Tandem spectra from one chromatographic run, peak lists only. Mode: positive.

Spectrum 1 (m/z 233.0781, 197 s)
233.3941 54
233.1168 109
233.0772 999

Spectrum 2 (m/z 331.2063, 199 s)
331.2104 999
329.1897 97
273.9122 28
269.1356 122
219.2117 113
150.0669 122
149.0587 228

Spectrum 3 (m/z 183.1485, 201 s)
183.1465 999
179.1131 157
178.9610 162
177.9814 121
165.1250 116
161.0934 65
160.9723 265
159.9702 502
156.1387 792
143.9958 97
141.9518 116
98.9716 181
81.0682 130

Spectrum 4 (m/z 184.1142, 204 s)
184.1130 999
178.9977 316
167.1077 491
161.0973 541
159.9733 649
156.1340 237
145.1048 260
143.0824 277
141.9606 288
118.9448 412

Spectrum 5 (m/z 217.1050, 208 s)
217.1028 999
193.9896 130
191.0567 185
170.1230 172

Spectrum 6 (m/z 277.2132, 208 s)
254.9739 569
233.1270 538
219.1046 323
218.1027 507
213.0065 661
205.1031 415
190.9303 569
148.1078 999

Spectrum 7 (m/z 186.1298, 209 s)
186.1306 999
181.1238 158
164.1254 123
163.9441 138
163.1152 703
145.1023 250

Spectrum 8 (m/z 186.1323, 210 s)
181.9467 134
169.0784 77
167.1465 227
165.1136 189
164.9746 172
164.1243 175
163.1156 999
161.0016 44
115.9789 161
80.9499 150

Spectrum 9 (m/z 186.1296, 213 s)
186.1290 999
181.9501 122
181.1205 240
170.1454 40
170.0615 182
163.1158 219
161.9635 140
143.1062 140
127.0928 248
125.0315 122

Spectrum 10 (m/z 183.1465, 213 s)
183.1477 676
178.9990 161
165.0802 47
159.9723 858
159.0859 249
156.1348 999
142.0972 242
141.9609 209
131.9776 94
97.9695 219
97.0973 175

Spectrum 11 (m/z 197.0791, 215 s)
172.9734 999
138.0614 313

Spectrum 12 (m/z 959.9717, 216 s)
959.9702 999
957.9819 201
941.0132 207
902.9705 121
902.0004 179
861.9981 214
834.5511 102
717.4348 121
696.9799 124
657.9299 96
641.8265 89
621.9340 134
563.3887 147
554.2941 163
535.2809 99
517.9564 195
473.4141 77
472.9574 150
431.9528 172
375.1088 45
368.2277 198
351.2124 70
337.0876 169
250.9035 156
235.9760 45
229.9142 160
193.1186 124

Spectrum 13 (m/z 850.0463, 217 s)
850.0472 640
808.9989 190
807.9973 999
676.9799 44
675.9833 163
655.9914 49
543.9496 100
523.9496 64
474.9716 42
471.9752 42
431.9426 56
359.9400 43
257.9511 60
254.9791 46
247.9313 60
236.9594 50
227.9382 42

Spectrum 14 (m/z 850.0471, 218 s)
850.0471 392
809.0083 80
808.0009 999
695.9844 46
675.9818 197
563.9619 65
523.9625 46
368.9828 45
342.9182 44
328.9602 42

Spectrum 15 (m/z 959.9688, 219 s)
959.9755 999
958.0358 121
957.9890 288
921.1706 146
902.0156 267
900.2008 118
867.3016 118
857.7381 118
825.9575 149
790.0239 121
668.9879 201
657.9481 62
565.9662 191
519.3239 222
449.9608 76
368.7192 191
351.0544 219
321.2025 76
286.9275 208
271.1654 156
270.9446 132
256.9596 163

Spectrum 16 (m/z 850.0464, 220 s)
850.0486 552
809.0184 216
808.0037 999
693.9961 41
675.9756 159
656.9776 43
655.9674 55
543.9832 42
523.9514 45
451.9601 65
319.9411 43
299.9351 78
247.9402 40

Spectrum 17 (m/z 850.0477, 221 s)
850.0522 337
810.0017 48
809.0047 295
808.0012 999
676.9766 53
675.9869 163
635.9708 60
583.9805 66
543.9547 74
523.9589 44
453.9572 47
412.9601 67
245.9351 91
237.9479 43
230.9268 65
226.9219 58
161.0391 47

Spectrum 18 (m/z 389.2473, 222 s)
389.2515 999
360.2289 91
354.2445 86
347.9919 76
345.2254 58
328.8862 86
327.1742 110
307.9011 69
288.9925 88
280.1675 84
263.1436 93
229.1226 183

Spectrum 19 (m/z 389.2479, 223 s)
387.2339 696
345.2482 999
343.0351 747
338.8275 494
331.2793 192
330.0810 585
329.2400 555
312.1501 323
305.1202 555
181.9400 202
149.0288 404

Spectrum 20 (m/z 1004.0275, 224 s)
946.0944 43
945.0026 412
944.1049 44
943.9948 999
922.0131 55
921.3369 41
881.9899 44
872.9836 59
839.2369 101
588.9186 77
547.1157 68
494.1319 88
494.0107 46
368.2766 41
291.1857 59
271.1633 68
250.1473 57
180.0953 112
80.9506 55

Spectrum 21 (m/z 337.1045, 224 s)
337.1004 999
335.2542 88
335.1986 107
335.1758 120
335.1522 96
332.2046 90
331.2167 72
304.1820 68
260.9843 149
257.1064 72
233.0398 109
227.0852 132
203.1137 50
158.9715 123
110.1059 127

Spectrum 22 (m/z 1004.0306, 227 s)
945.0434 174
944.9901 256
944.0051 999
922.0609 68
782.0790 52
781.9291 47
652.1760 68
629.4285 66
614.1809 55
511.1059 61
503.8298 73
482.0649 61
451.1824 73
181.0814 75

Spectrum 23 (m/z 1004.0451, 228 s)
964.9622 53
945.6389 68
945.0127 345
943.9911 999
831.0748 53
741.3079 47
734.1069 57
731.3110 90
686.9962 103
665.3058 82
661.9969 90
610.0116 103
533.6763 65
423.2577 141
365.1402 47
338.0192 56
255.1442 124
222.1757 50
80.9490 112

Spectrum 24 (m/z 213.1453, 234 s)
213.1445 999
168.9027 152
167.0152 101
165.0026 28
162.0113 225
97.0282 207

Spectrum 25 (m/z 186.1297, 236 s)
186.1312 999
181.1224 303
170.0549 149
167.1400 114
164.1231 155
163.1140 734
145.1037 183
127.0985 225
82.9364 51

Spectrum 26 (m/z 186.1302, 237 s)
181.1281 248
167.1067 93
164.1144 235
163.9411 116
163.1119 999
161.9136 133
139.0797 40
136.0790 102

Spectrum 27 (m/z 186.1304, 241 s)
186.1265 999
181.1160 226
163.1077 250
145.0971 344

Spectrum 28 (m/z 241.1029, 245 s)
241.1063 999
227.1821 221
224.2111 212
205.1926 216
201.0214 82
200.2037 169
186.1551 199
180.1067 238

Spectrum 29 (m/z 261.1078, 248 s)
261.1082 999
260.2744 36

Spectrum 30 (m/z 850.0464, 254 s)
850.0538 438
809.0084 174
808.0030 999
675.9747 142
276.9706 40
245.9339 51

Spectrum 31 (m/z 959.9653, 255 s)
959.9760 999
957.9976 333
956.3690 110
944.1916 57
940.9977 142
926.1671 78
903.0346 103
902.8270 213
841.6949 85
741.8204 181
637.4135 142
585.6960 244
565.9661 223
538.3337 74
480.9938 170
453.9544 81
448.9152 195
443.8738 138
421.1520 85
310.9710 142
282.8491 113
268.9685 128
261.1520 166
124.8808 39

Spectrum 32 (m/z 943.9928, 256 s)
943.9948 999
886.8325 54
882.1754 76
868.9598 30
780.7731 39
768.0173 29
720.0737 20
719.3220 50
545.0182 67
411.1376 50
381.0414 47
297.1648 75
199.1528 67

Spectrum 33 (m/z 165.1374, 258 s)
165.1364 999
156.1383 339
138.1285 200
111.1143 474
105.0324 274
82.0594 311

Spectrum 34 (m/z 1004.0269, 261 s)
979.1672 67
963.0184 45
946.0089 127
944.9910 264
943.9915 999
878.9653 63
822.0496 82
769.2822 58
738.2911 63
709.4623 55
629.1323 62
471.1378 70
338.7965 87
322.8393 87
298.8991 84
298.1794 125
250.9197 79
213.0642 112
181.0957 132

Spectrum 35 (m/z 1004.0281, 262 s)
959.1487 134
946.0032 113
944.9857 412
944.3975 60
943.9816 999
898.9855 66
758.4120 94
651.0127 70
584.9555 121
539.3003 49
511.8438 49
415.0559 91
392.0268 87
337.0948 70
316.0576 62
245.0778 136
225.0808 130
107.0458 70
82.9410 94

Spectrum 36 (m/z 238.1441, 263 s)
238.1407 999
220.1339 49
197.0798 55
178.1212 328
178.0852 22

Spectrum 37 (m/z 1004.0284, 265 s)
945.9749 112
944.9883 244
943.9983 999
814.0779 47
753.2853 60
734.2746 47
713.8628 74
693.9511 64
657.8621 52
583.3713 70
577.9313 41
530.9315 71
448.8162 71
283.0979 86
255.1283 74
221.1195 81
175.0696 84
169.0845 47

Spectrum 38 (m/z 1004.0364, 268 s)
966.2380 49
946.9953 116
944.9946 215
943.9859 999
723.3903 54
575.3257 49
568.9476 45
362.0046 85
272.0888 67
175.1109 80
82.9409 70

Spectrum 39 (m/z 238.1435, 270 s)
238.1399 999
178.1238 370
93.0707 153

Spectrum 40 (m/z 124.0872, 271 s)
124.0880 999

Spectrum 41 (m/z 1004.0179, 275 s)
946.9872 48
944.9881 260
943.9879 999
943.9279 95
939.0654 101
805.2825 86
770.0008 45
749.9669 48
656.7543 60
433.2168 60
284.9675 69
260.8346 81
83.0228 127

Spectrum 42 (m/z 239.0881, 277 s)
239.0859 999
237.2207 395
223.7468 78
215.0348 114
205.1871 208
203.1792 224
185.1530 359
133.0978 234
121.9804 250
109.1048 406
95.0822 99
93.0750 401

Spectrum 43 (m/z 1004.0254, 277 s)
953.4316 53
946.0024 68
944.9876 168
944.1726 131
943.9878 999
942.3594 45
888.0490 66
805.1026 89
756.9988 66
678.1645 53
659.3449 45
585.3820 45
579.1858 102
561.0388 87
453.9690 110
235.1214 79
191.0710 132

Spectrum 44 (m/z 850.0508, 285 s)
809.0031 151
807.9990 999
675.9824 61
563.9769 50
359.9447 73
347.9873 43
299.9224 50
289.9488 46
248.9150 45

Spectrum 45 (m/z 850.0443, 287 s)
850.0517 344
809.0040 141
808.0062 999
675.9773 116
543.9687 59
245.9413 45
166.0265 45
165.9574 41

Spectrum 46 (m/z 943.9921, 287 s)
943.9989 999
927.4844 28
859.0374 40
804.3429 25
801.9935 42
703.0302 56
676.9927 49
673.3341 44
601.8996 44
565.9577 61
453.0939 70
439.0493 70
317.0734 78
266.9611 44
198.1205 65
177.0903 100

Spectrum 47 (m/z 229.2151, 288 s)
229.2151 999
207.9387 211
193.1123 134
113.0723 42
93.0714 278

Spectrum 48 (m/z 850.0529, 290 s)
850.0496 354
808.9939 174
808.0007 999
695.9564 53
676.9921 82
675.9875 159
583.9629 51
561.9704 49
432.9409 45
411.9401 55
320.9115 49
299.9294 58
247.9315 54
175.9847 46

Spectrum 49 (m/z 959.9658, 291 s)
959.9682 999
958.0171 266
957.9594 111
903.1393 107
901.2913 95
897.0838 210
771.0946 139
715.3823 190
712.9690 135
682.9471 107
675.9504 254
668.9944 155
667.1209 139
424.4737 290
365.1086 174
351.1649 147
324.8913 127
285.1492 155
174.0802 198

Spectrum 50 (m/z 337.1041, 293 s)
337.1002 999
335.1812 147
331.2180 41
313.2053 40
312.1940 94
297.1864 68
278.2052 58
278.0724 36

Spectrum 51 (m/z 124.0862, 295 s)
124.0878 999
124.0403 460
123.9642 165
123.0846 130

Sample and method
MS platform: maXis
Run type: blank
Title: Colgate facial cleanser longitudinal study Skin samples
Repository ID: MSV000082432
